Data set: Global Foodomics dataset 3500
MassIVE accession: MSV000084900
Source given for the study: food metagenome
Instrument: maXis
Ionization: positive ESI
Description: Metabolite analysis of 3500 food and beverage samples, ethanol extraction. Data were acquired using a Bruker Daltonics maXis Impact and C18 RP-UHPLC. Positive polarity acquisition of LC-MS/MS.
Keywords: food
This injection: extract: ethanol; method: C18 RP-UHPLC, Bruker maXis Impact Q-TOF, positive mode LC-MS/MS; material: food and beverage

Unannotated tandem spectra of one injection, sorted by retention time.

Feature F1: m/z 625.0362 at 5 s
393.9716=3 455.9875=3 475.9942=3 477.9895=5 540.0067=13 558.0167=5 622.0291=100 623.0323=18

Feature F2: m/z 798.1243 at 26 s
160.0762=100 161.0790=13 177.1031=17 178.1056=2 622.0280=17 623.0343=3

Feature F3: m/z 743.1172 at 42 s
105.0701=11 122.0989=9 211.0979=3 540.0074=3 622.0272=100 623.0328=20

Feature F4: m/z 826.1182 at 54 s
146.0596=2 188.0716=23 189.0775=3 203.0529=5 205.0988=11 206.0988=2 622.0281=100 623.0314=17

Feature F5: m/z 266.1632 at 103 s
85.0272=10 109.0300=6 112.1127=28 123.0443=100 124.0465=10 127.0366=5 129.1375=6 137.0573=8 145.0473=7 165.0535=10 222.1105=41

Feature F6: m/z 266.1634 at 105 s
85.0295=13 86.0321=6 105.0347=4 112.1140=11 123.0442=100 124.0484=5 127.0359=4 129.1353=7 137.0611=6 222.1127=20

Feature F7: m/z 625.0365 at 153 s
393.9706=2 455.9875=2 475.9940=2 477.9900=4 540.0062=12 558.0173=4 622.0291=100 623.0326=19

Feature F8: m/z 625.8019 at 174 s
331.9547=3 351.9598=2 393.9707=5 413.9781=2 415.9712=3 455.9947=2 475.9960=3 477.9887=5 478.9915=3 540.0073=12 541.0096=11 558.0180=5 559.0203=4 622.0290=57 623.0324=100 624.0334=16

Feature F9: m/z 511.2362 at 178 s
145.0269=4 177.0547=15 349.1824=5 511.2356=100

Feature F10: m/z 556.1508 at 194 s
132.0851=3 141.1021=5 147.0421=2 153.0189=100 154.0231=6 179.0331=4 252.1389=2 273.0765=31 274.0791=8 292.1696=4 553.2532=10 554.2521=5

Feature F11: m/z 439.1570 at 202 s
135.1179=7 153.1272=32 282.2176=5 307.1121=5 439.1588=100

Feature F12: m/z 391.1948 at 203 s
177.0555=5 179.0479=1 229.1425=12 230.1418=2 391.1938=100
